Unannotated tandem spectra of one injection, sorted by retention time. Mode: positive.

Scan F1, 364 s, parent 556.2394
"m/z","Height"
"160.0339","23"
"161.0363","9"
"189.0512","11"
"211.1060","11"
"308.2038","14"
"352.1809","9"
"370.1940","100"
"450.2244","10"
"484.2571","12"
"553.3679","15"

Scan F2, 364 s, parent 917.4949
"m/z","Height"
"380.1745","8"
"424.1242","5"
"462.2823","8"
"516.2974","8"
"519.1720","5"
"534.3015","100"
"535.3049","42"
"536.3055","18"
"638.2399","5"
"789.9821","9"

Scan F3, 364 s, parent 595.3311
"m/z","Height"
"149.0231","56"
"271.1553","54"
"364.1829","49"
"368.2263","58"
"371.1927","52"
"407.8009","48"
"457.0977","52"
"463.2176","52"
"550.2725","100"
"568.2766","84"

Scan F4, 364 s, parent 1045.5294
"m/z","Height"
"128.0606","5"
"188.0514","5"
"380.1672","11"
"462.2903","9"
"486.2558","5"
"534.3018","100"
"535.3074","49"
"536.3050","12"
"774.8362","5"
"1000.9119","6"

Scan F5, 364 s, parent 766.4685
"m/z","Height"
"116.0755","74"
"370.1930","74"
"390.2676","77"
"430.8208","88"
"535.6429","80"
"604.8126","74"
"617.3388","72"
"685.7877","77"
"750.5159","85"
"764.4101","100"

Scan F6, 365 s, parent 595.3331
"m/z","Height"
"195.1119","34"
"339.0482","34"
"378.7285","36"
"455.7931","35"
"465.7822","36"
"550.2665","100"
"550.6007","36"
"551.2723","45"
"568.2820","76"
"576.2277","34"

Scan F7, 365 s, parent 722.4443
"m/z","Height"
"47.9256","23"
"147.0799","27"
"247.2031","34"
"291.2356","30"
"375.1671","25"
"474.0974","25"
"570.3428","100"
"571.3458","23"
"709.7946","23"
"718.8127","23"

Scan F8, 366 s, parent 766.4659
"m/z","Height"
"159.1248","65"
"196.1861","72"
"248.2106","61"
"262.1083","70"
"270.1442","75"
"291.2365","100"
"292.2287","62"
"373.3120","62"
"741.5042","65"
"750.5024","62"

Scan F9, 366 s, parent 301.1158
"m/z","Height"
"91.0519","59"
"162.9752","50"
"199.0867","51"
"236.0559","51"
"257.0345","59"
"258.2765","48"
"259.9870","59"
"283.2623","77"
"297.8986","49"
"299.1968","100"

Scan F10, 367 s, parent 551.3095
"m/z","Height"
"125.0416","60"
"292.2324","61"
"348.1648","69"
"359.1834","52"
"370.2090","100"
"394.2796","52"
"412.9080","52"
"421.2331","52"
"443.2448","64"
"507.7941","72"

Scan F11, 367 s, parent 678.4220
"m/z","Height"
"121.0653","84"
"165.0927","59"
"247.2076","57"
"273.2270","58"
"291.2322","98"
"292.2358","57"
"352.1259","55"
"521.3149","65"
"661.4543","100"
"662.4666","85"

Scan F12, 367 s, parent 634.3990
"m/z","Height"
"133.0857","33"
"146.0582","33"
"237.1362","31"
"247.2030","47"
"282.9208","43"
"291.2367","31"
"421.1065","34"
"553.2954","35"
"599.2730","38"
"617.4219","100"

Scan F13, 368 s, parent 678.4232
"m/z","Height"
"133.0847","58"
"163.0768","30"
"177.1081","39"
"247.2067","45"
"291.2354","42"
"525.2151","35"
"614.7277","30"
"656.7289","36"
"661.4563","100"
"662.4548","41"

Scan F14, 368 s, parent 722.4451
"m/z","Height"
"163.1098","32"
"229.1681","34"
"235.1398","32"
"247.2071","46"
"248.2092","59"
"292.2392","36"
"570.3394","43"
"607.7676","40"
"676.8051","34"
"705.4831","100"

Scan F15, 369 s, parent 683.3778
"m/z","Height"
"248.2062","45"
"292.2394","37"
"301.1436","48"
"406.2526","49"
"597.3306","38"
"598.3407","67"
"662.4371","51"
"663.4670","91"
"679.4867","100"
"680.4848","48"

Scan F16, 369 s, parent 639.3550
"m/z","Height"
"145.9717","33"
"230.1089","36"
"287.1418","31"
"375.1971","49"
"437.3796","35"
"518.0950","36"
"553.2950","100"
"554.2911","43"
"583.0062","43"
"637.3653","36"

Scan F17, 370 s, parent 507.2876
"m/z","Height"
"231.1331","68"
"241.1853","53"
"247.1479","47"
"381.1899","55"
"425.1297","52"
"439.4708","51"
"462.1831","54"
"491.7962","51"
"498.2456","47"
"505.3277","100"

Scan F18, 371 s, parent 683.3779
"m/z","Height"
"156.1051","49"
"177.1194","49"
"209.1539","51"
"232.9817","54"
"597.3336","50"
"663.4375","68"
"679.4044","57"
"679.4807","83"
"680.4771","100"
"681.4200","89"

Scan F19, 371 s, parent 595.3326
"m/z","Height"
"185.0815","58"
"186.0843","42"
"243.1211","59"
"271.1537","42"
"457.7112","46"
"469.2370","75"
"509.2672","100"
"510.2735","65"
"544.1823","39"
"593.4500","42"

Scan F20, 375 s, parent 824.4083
"m/z","Height"
"430.2969","34"
"431.3100","21"
"432.3100","55"
"546.3861","22"
"610.3604","24"
"644.4081","39"
"646.4298","34"
"696.4175","22"
"724.4186","100"
"725.4280","93"

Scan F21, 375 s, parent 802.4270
"m/z","Height"
"184.1788","14"
"219.2126","13"
"265.2523","11"
"275.2352","19"
"330.1927","31"
"362.3093","12"
"620.4227","14"
"622.4340","100"
"623.4345","70"
"624.4283","22"

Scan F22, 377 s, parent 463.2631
"m/z","Height"
"140.0855","98"
"153.0751","84"
"155.0729","84"
"182.1217","84"
"243.1173","78"
"293.1245","98"
"320.6942","79"
"419.2229","93"
"428.3067","100"
"457.6947","95"

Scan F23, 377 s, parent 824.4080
"m/z","Height"
"430.2843","15"
"432.3077","16"
"544.3608","28"
"546.3788","22"
"644.4086","33"
"646.4315","21"
"647.4343","17"
"724.4232","100"
"725.4323","41"
"726.4357","25"

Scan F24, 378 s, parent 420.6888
"m/z","Height"
"170.1595","37"
"215.1206","36"
"233.1444","45"
"242.1412","37"
"322.1873","58"
"330.6891","62"
"331.1971","44"
"339.6964","100"
"340.7032","69"
"419.1805","42"

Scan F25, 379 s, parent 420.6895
"m/z","Height"
"184.0788","35"
"244.1513","38"
"286.1011","52"
"330.6939","74"
"331.1877","65"
"331.6875","45"
"339.6980","100"
"411.7191","76"
"412.7233","47"
"419.1806","77"

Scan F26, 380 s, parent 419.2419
"m/z","Height"
"154.0101","39"
"155.0705","28"
"330.6916","69"
"331.1982","40"
"339.6972","81"
"340.1992","100"
"361.6936","30"
"370.6971","45"
"411.7184","37"
"412.2150","31"

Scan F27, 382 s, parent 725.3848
"m/z","Height"
"226.9601","26"
"341.1184","23"
"514.2986","20"
"515.3281","20"
"544.0255","20"
"612.3591","100"
"613.3640","46"
"627.2921","24"
"722.4976","24"
"723.2413","30"

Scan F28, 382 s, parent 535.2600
"m/z","Height"
"176.0692","22"
"294.1291","100"
"295.1346","37"
"310.1269","35"
"344.2219","32"
"366.1530","53"
"375.8775","25"
"455.3145","23"
"462.2773","46"
"516.3038","23"

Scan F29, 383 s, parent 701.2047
"m/z","Height"
"413.6891","51"
"430.9181","91"
"515.2402","61"
"554.1860","69"
"609.2094","93"
"628.2286","72"
"629.2416","100"
"637.2123","71"
"683.2555","96"
"684.2518","55"

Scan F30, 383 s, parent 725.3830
"m/z","Height"
"105.0687","16"
"141.0645","20"
"249.2324","15"
"420.0544","14"
"431.3674","14"
"549.0811","19"
"612.3621","100"
"613.3713","24"
"614.3660","24"
"723.2538","18"

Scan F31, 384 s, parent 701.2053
"m/z","Height"
"475.2449","40"
"530.2341","59"
"599.2378","47"
"609.2123","100"
"628.2331","57"
"629.2387","47"
"637.2155","59"
"638.2224","56"
"683.2572","77"
"684.2592","35"

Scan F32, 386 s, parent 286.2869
"m/z","Height"
"61.9523","59"
"121.1064","59"
"128.0046","57"
"141.9542","54"
"167.0696","68"
"208.9153","68"
"221.1498","54"
"222.1006","54"
"249.2228","87"
"284.3293","100"

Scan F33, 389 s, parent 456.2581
"m/z","Height"
"188.0919","31"
"238.2169","24"
"266.2110","35"
"267.0976","24"
"288.1474","35"
"366.2648","23"
"382.1699","12"
"396.2758","100"
"397.2784","44"
"398.2715","16"

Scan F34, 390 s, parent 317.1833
"m/z","Height"
"111.0448","9"
"144.8941","8"
"209.1220","10"
"232.9370","9"
"297.2083","13"
"308.9004","9"
"314.3410","10"
"315.0982","11"
"315.2220","100"
"315.3441","9"

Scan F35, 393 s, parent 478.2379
"m/z","Height"
"138.0541","26"
"209.1894","28"
"328.2282","28"
"346.2361","66"
"347.2371","53"
"388.8785","23"
"406.2631","43"
"418.2584","100"
"419.2648","43"
"476.3840","23"

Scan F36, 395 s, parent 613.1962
"m/z","Height"
"505.2226","34"
"520.2481","39"
"532.2401","25"
"533.2491","31"
"534.2532","48"
"535.2695","32"
"610.4053","63"
"611.2310","100"
"611.3533","29"
"611.4039","51"

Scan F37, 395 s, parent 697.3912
"m/z","Height"
"140.9580","22"
"249.2353","21"
"424.8917","33"
"449.2802","21"
"500.8246","21"
"596.4003","25"
"631.7589","21"
"639.1212","21"
"694.4506","100"
"695.4496","84"

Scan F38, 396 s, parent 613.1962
"m/z","Height"
"461.2505","42"
"506.2340","28"
"533.2507","62"
"534.2573","95"
"535.2952","28"
"585.2474","30"
"609.3994","50"
"610.4009","100"
"611.2365","88"
"611.4011","44"

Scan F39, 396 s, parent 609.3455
"m/z","Height"
"341.1516","59"
"433.2335","67"
"445.5357","55"
"461.2426","70"
"519.2449","51"
"525.2023","63"
"533.2511","100"
"533.3682","48"
"534.2624","60"
"535.2609","64"

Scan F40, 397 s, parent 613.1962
"m/z","Height"
"434.2465","28"
"505.2247","30"
"519.2275","27"
"526.1895","43"
"533.2548","33"
"534.2595","84"
"609.3947","55"
"610.3983","100"
"611.2372","79"
"611.4034","38"

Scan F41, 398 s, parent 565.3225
"m/z","Height"
"199.0983","65"
"239.1814","69"
"259.1477","58"
"268.7929","55"
"316.1078","58"
"360.0820","56"
"430.9422","59"
"500.2599","100"
"545.3860","61"
"562.2973","87"

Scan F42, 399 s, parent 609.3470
"m/z","Height"
"173.1335","18"
"331.2110","19"
"433.2459","26"
"461.2384","30"
"513.2275","19"
"533.2478","22"
"534.2087","26"
"534.2605","100"
"585.2492","29"
"606.3270","18"

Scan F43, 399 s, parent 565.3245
"m/z","Height"
"129.0489","62"
"173.0837","53"
"262.9179","53"
"328.9230","54"
"346.2374","64"
"478.0355","61"
"495.6600","55"
"500.2595","100"
"557.2977","55"
"562.3744","50"

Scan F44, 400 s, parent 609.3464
"m/z","Height"
"245.0906","52"
"379.7474","47"
"469.2514","51"
"533.2504","52"
"534.2568","100"
"540.7111","47"
"571.6995","48"
"594.2276","50"
"606.4298","77"
"607.4335","63"

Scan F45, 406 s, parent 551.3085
"m/z","Height"
"117.0921","90"
"262.9311","77"
"336.3802","79"
"350.3071","76"
"354.2167","80"
"387.2016","74"
"425.2123","100"
"451.1722","81"
"549.2493","91"
"549.4244","77"

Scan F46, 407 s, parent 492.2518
"m/z","Height"
"181.1217","25"
"288.1996","29"
"288.9263","31"
"306.2001","100"
"309.2197","26"
"420.2698","73"
"421.2746","47"
"482.2123","27"
"490.1964","29"
"490.2866","33"

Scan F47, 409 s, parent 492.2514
"m/z","Height"
"194.9982","18"
"205.1366","19"
"209.9489","18"
"226.0824","19"
"241.1821","15"
"270.9692","16"
"306.2039","87"
"307.2066","27"
"420.2705","100"
"421.2737","59"

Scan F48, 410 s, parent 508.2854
"m/z","Height"
"107.0848","100"
"114.0652","77"
"119.0829","88"
"123.0803","92"
"207.1714","80"
"242.1344","83"
"355.1898","74"
"397.1645","88"
"437.2208","82"
"445.1984","76"

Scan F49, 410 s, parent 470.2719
"m/z","Height"
"116.0679","7"
"238.2172","40"
"239.2149","13"
"266.2132","63"
"267.2152","23"
"302.1591","100"
"303.1592","21"
"380.2840","33"
"381.2863","7"
"452.2872","6"

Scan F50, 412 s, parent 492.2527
"m/z","Height"
"138.0503","7"
"209.1499","4"
"288.1964","6"
"288.9254","6"
"306.2032","100"
"307.2054","16"
"420.2711","71"
"421.2762","17"
"422.2737","5"

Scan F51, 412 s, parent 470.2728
"m/z","Height"
"116.0692","14"
"238.2152","46"
"239.2221","17"
"266.2102","100"
"267.2126","25"
"302.1591","81"
"303.1649","23"
"304.1696","4"
"380.2776","42"
"381.2821","4"

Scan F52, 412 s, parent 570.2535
"m/z","Height"
"97.1047","7"
"160.0344","36"
"216.0610","23"
"286.3307","8"
"384.2119","100"
"385.2118","12"
"386.2261","10"
"498.2792","15"
"499.2933","17"
"553.2932","8"

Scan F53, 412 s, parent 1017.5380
"m/z","Height"
"380.1666","12"
"402.1559","4"
"476.3028","4"
"492.2903","57"
"493.2952","19"
"508.3260","4"
"509.3189","5"
"548.3173","100"
"549.3216","38"
"550.3196","7"

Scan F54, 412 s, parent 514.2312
"m/z","Height"
"155.0181","8"
"266.2097","8"
"322.1773","12"
"328.1848","100"
"329.1924","47"
"340.1735","10"
"346.1982","9"
"442.2545","33"
"443.2551","9"
"508.3244","9"

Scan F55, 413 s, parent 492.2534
"m/z","Height"
"288.1920","7"
"306.2034","100"
"307.2075","16"
"420.2717","78"
"421.2765","33"
"422.2839","7"

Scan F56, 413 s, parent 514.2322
"m/z","Height"
"302.2028","9"
"328.1846","100"
"329.1876","34"
"346.1939","11"
"360.1858","9"
"442.2525","33"
"470.3093","8"
"492.6962","8"
"511.2537","10"
"512.2552","12"

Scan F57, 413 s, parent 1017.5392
"m/z","Height"
"492.2924","45"
"493.2926","16"
"494.2863","4"
"514.2727","7"
"548.3192","100"
"549.3222","28"

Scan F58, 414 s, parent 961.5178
"m/z","Height"
"442.2591","5"
"470.3086","5"
"492.2913","100"
"493.2969","29"
"494.2932","11"
"514.2784","8"
"548.3144","6"

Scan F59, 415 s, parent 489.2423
"m/z","Height"
"288.1926","5"
"302.1629","5"
"306.2042","40"
"307.2054","8"
"420.2728","100"
"421.2765","14"
"470.3116","10"

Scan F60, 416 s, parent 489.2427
"m/z","Height"
"288.1936","4"
"306.2042","40"
"307.2087","5"
"420.2720","100"
"421.2734","10"
"470.3122","9"

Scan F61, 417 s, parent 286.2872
"m/z","Height"
"144.0977","13"
"182.0514","15"
"183.9677","13"
"203.2088","13"
"227.0822","14"
"268.2986","21"
"269.3107","17"
"284.1934","16"
"284.2920","22"
"284.3303","100"

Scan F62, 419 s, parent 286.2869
"m/z","Height"
"163.0209","16"
"187.1143","17"
"194.0685","16"
"235.9214","16"
"263.1177","16"
"268.2990","16"
"269.3055","27"
"284.1710","16"
"284.2949","27"
"284.3338","100"

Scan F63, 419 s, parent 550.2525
"m/z","Height"
"185.0436","39"
"233.1153","46"
"258.0977","41"
"265.1126","42"
"346.2312","63"
"418.2566","100"
"419.2610","89"
"490.2752","54"
"491.2744","65"
"548.3260","85"

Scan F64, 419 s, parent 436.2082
"m/z","Height"
"149.1302","71"
"163.1429","59"
"205.1251","68"
"239.1010","58"
"250.2130","70"
"353.1944","64"
"383.2685","62"
"384.2545","67"
"392.4093","72"
"434.2920","100"

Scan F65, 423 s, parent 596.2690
"m/z","Height"
"90.9951","28"
"194.0763","52"
"294.1303","100"
"326.1902","29"
"326.8876","33"
"330.2020","71"
"430.2556","39"
"442.1871","38"
"448.2673","39"
"578.2874","30"

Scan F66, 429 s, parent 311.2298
"m/z","Height"
"141.1329","42"
"161.0936","33"
"163.1430","35"
"184.0734","35"
"203.0334","58"
"218.8923","34"
"231.9081","43"
"309.2015","100"
"309.2383","82"
"309.3278","35"

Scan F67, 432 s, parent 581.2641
"m/z","Height"
"294.9117","38"
"421.2388","71"
"422.2365","70"
"435.2556","42"
"482.2550","43"
"494.2630","90"
"537.2436","38"
"553.2748","84"
"560.2930","37"
"579.3796","100"

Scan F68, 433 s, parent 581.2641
"m/z","Height"
"407.2206","49"
"421.2396","100"
"436.2691","61"
"480.2469","42"
"494.2662","94"
"495.2682","49"
"553.2781","74"
"554.2814","47"
"579.3362","44"
"579.3844","73"

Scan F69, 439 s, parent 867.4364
"m/z","Height"
"145.0978","60"
"226.9512","100"
"270.9818","65"
"319.1845","68"
"344.2219","57"
"345.2156","60"
"656.9472","58"
"670.3998","79"
"746.4094","60"
"780.7846","65"

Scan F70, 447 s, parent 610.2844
"m/z","Height"
"194.0793","34"
"308.1471","72"
"309.1506","22"
"330.2047","68"
"400.1731","21"
"444.2699","55"
"456.1986","39"
"462.2802","100"
"463.2850","24"
"592.3223","26"

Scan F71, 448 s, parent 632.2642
"m/z","Height"
"160.0362","31"
"216.0585","24"
"300.1583","10"
"370.1978","100"
"371.1998","28"
"385.1285","10"
"461.3343","11"
"484.2581","12"
"485.2837","11"
"554.1688","10"

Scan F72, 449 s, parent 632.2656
"m/z","Height"
"160.0320","24"
"211.0398","6"
"274.1056","7"
"275.0847","6"
"352.1861","15"
"370.1979","100"
"371.1986","21"
"484.2635","30"
"494.1456","6"
"630.3076","7"

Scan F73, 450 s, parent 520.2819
"m/z","Height"
"203.9274","9"
"212.0557","8"
"242.1440","9"
"275.1840","11"
"292.1897","100"
"293.1938","10"
"294.1982","11"
"406.2551","86"
"407.2603","42"
"518.3801","10"

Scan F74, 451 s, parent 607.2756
"m/z","Height"
"194.0768","12"
"308.1470","45"
"330.2024","27"
"400.1718","14"
"444.2707","31"
"456.1988","72"
"457.2013","20"
"462.2815","100"
"463.2873","28"
"592.3271","20"

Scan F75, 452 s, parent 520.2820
"m/z","Height"
"274.1762","10"
"292.1893","75"
"293.1924","13"
"294.1893","8"
"406.2576","100"
"407.2581","25"
"450.3519","6"
"453.1682","5"
"485.2789","7"
"499.3962","8"

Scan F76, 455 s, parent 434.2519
"m/z","Height"
"121.1017","61"
"262.1209","54"
"269.1214","57"
"294.6960","69"
"344.8237","61"
"374.2677","100"
"375.2785","55"
"385.8467","60"
"396.3438","60"
"397.7471","64"

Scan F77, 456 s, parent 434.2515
"m/z","Height"
"57.9976","48"
"123.9428","49"
"133.0986","47"
"184.9029","50"
"185.0815","56"
"245.1095","51"
"298.7404","53"
"374.2560","100"
"428.1745","62"
"431.2181","48"

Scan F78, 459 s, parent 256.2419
"m/z","Height"
"116.1206","78"
"129.0915","85"
"130.1244","84"
"163.1477","64"
"185.0947","64"
"190.1278","93"
"197.9147","71"
"213.9258","82"
"242.1249","100"
"254.1719","69"

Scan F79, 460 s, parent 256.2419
"m/z","Height"
"95.0842","71"
"114.0929","89"
"142.1580","66"
"175.1495","73"
"183.1027","68"
"196.9113","74"
"198.9210","65"
"214.9320","100"
"239.1408","65"
"241.1386","90"

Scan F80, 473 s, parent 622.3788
"m/z","Height"
"159.1162","69"
"195.1759","65"
"247.2349","71"
"293.2478","98"
"322.1655","74"
"330.1907","100"
"363.3060","67"
"438.4032","64"
"604.4132","96"
"620.4316","78"

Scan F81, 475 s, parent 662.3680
"m/z","Height"
"194.0782","40"
"308.1465","100"
"369.7766","24"
"408.1978","52"
"409.2052","50"
"432.2999","31"
"544.3633","39"
"546.3660","25"
"562.3644","64"
"563.3720","34"

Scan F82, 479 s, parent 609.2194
"m/z","Height"
"433.3438","61"
"476.2220","100"
"513.2463","74"
"515.2402","61"
"533.2533","70"
"550.2476","67"
"559.2336","83"
"565.1158","58"
"591.2610","75"
"606.3944","79"

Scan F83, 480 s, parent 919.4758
"m/z","Height"
"224.1568","63"
"243.9489","52"
"430.3257","54"
"665.4191","83"
"727.4699","100"
"753.3561","71"
"806.4935","62"
"825.4122","58"
"854.3614","54"
"877.4686","55"

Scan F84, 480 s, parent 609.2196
"m/z","Height"
"475.2185","55"
"487.2045","42"
"487.2406","32"
"494.2222","33"
"504.2611","35"
"521.2471","42"
"531.2365","84"
"550.2614","100"
"559.2344","86"
"591.2565","82"

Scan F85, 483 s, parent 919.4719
"m/z","Height"
"226.9478","38"
"265.9654","36"
"294.9494","49"
"727.4586","100"
"728.4578","45"
"783.5180","37"
"807.4172","43"
"808.4329","38"
"874.9493","45"
"915.5839","70"

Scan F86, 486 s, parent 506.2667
"m/z","Height"
"121.0648","27"
"231.1452","29"
"245.1066","27"
"446.2901","41"
"447.2908","66"
"450.2507","27"
"483.2389","39"
"486.1210","32"
"503.2972","43"
"504.2735","100"

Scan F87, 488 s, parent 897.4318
"m/z","Height"
"170.0270","66"
"226.9506","100"
"345.2644","97"
"355.2391","85"
"378.3304","68"
"532.8850","69"
"761.9112","68"
"786.3889","77"
"819.3601","80"
"895.4740","66"

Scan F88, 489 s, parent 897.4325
"m/z","Height"
"247.2079","72"
"272.9412","72"
"291.2403","76"
"301.1768","69"
"447.3090","82"
"506.3082","71"
"533.4823","75"
"823.0033","100"
"853.6478","72"
"856.0502","85"

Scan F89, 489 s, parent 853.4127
"m/z","Height"
"124.9972","100"
"169.0294","30"
"214.9774","32"
"226.9515","40"
"247.2058","40"
"273.2305","32"
"285.2852","31"
"319.1284","31"
"382.9534","36"
"761.4830","30"

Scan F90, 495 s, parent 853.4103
"m/z","Height"
"132.0633","50"
"169.0246","42"
"275.0852","41"
"409.1491","43"
"413.1877","54"
"422.9176","40"
"540.3098","43"
"674.1996","40"
"737.7776","41"
"851.5887","100"

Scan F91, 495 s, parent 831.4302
"m/z","Height"
"288.9261","29"
"577.3685","39"
"639.4095","84"
"640.4138","59"
"685.5188","20"
"701.3625","32"
"702.3625","24"
"719.3677","100"
"720.3729","33"
"721.3703","23"

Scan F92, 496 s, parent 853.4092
"m/z","Height"
"226.9494","65"
"262.9214","32"
"326.8986","28"
"424.2199","26"
"583.8752","42"
"639.3987","35"
"714.9792","30"
"761.7199","28"
"851.5510","38"
"851.6068","100"

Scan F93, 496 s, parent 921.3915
"m/z","Height"
"588.3899","20"
"656.2458","22"
"786.2782","22"
"789.9934","21"
"853.4796","100"
"853.5906","29"
"854.4868","56"
"855.5309","21"
"918.6071","24"
"919.5591","54"

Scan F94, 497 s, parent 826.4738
"m/z","Height"
"123.0807","30"
"124.9996","30"
"209.1255","29"
"226.9568","42"
"283.2594","29"
"639.4095","73"
"698.4303","37"
"701.3647","29"
"719.3689","100"
"809.5193","71"

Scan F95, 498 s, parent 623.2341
"m/z","Height"
"477.2346","45"
"503.2468","39"
"504.2497","45"
"521.2650","41"
"531.2387","58"
"550.2601","100"
"551.2710","45"
"552.2622","53"
"559.2386","59"
"605.2795","58"

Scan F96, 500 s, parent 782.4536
"m/z","Height"
"235.8821","27"
"323.0816","42"
"420.2789","28"
"533.3486","39"
"595.3758","100"
"657.3395","63"
"675.3449","51"
"765.5037","75"
"766.5034","61"
"767.4918","45"

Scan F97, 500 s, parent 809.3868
"m/z","Height"
"133.0690","60"
"243.9380","100"
"288.9230","65"
"335.0569","67"
"429.2547","62"
"571.2463","61"
"735.9044","67"
"750.2872","64"
"784.3605","62"
"807.5699","71"

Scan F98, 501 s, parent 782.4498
"m/z","Height"
"169.0265","19"
"533.3505","24"
"569.2890","24"
"595.3802","100"
"657.3420","26"
"675.3469","50"
"734.4641","20"
"765.4918","43"
"766.4977","31"
"778.4451","22"

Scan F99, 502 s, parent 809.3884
"m/z","Height"
"133.1080","59"
"136.0739","48"
"187.1228","51"
"193.1277","57"
"200.8708","49"
"553.2631","60"
"554.2620","100"
"577.3903","47"
"697.3381","51"
"806.4416","51"

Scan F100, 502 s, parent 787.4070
"m/z","Height"
"489.3129","17"
"533.3476","22"
"534.3454","15"
"595.3808","100"
"596.3856","32"
"597.3846","17"
"657.3367","43"
"658.3430","14"
"675.3486","78"
"676.3511","18"

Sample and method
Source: Cyanobacteria
MS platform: maXis
Preparation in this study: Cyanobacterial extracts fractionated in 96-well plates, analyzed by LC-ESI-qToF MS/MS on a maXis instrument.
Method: LC-ESI-qToF MS/MS, maXis
Title: Cyanobacteria
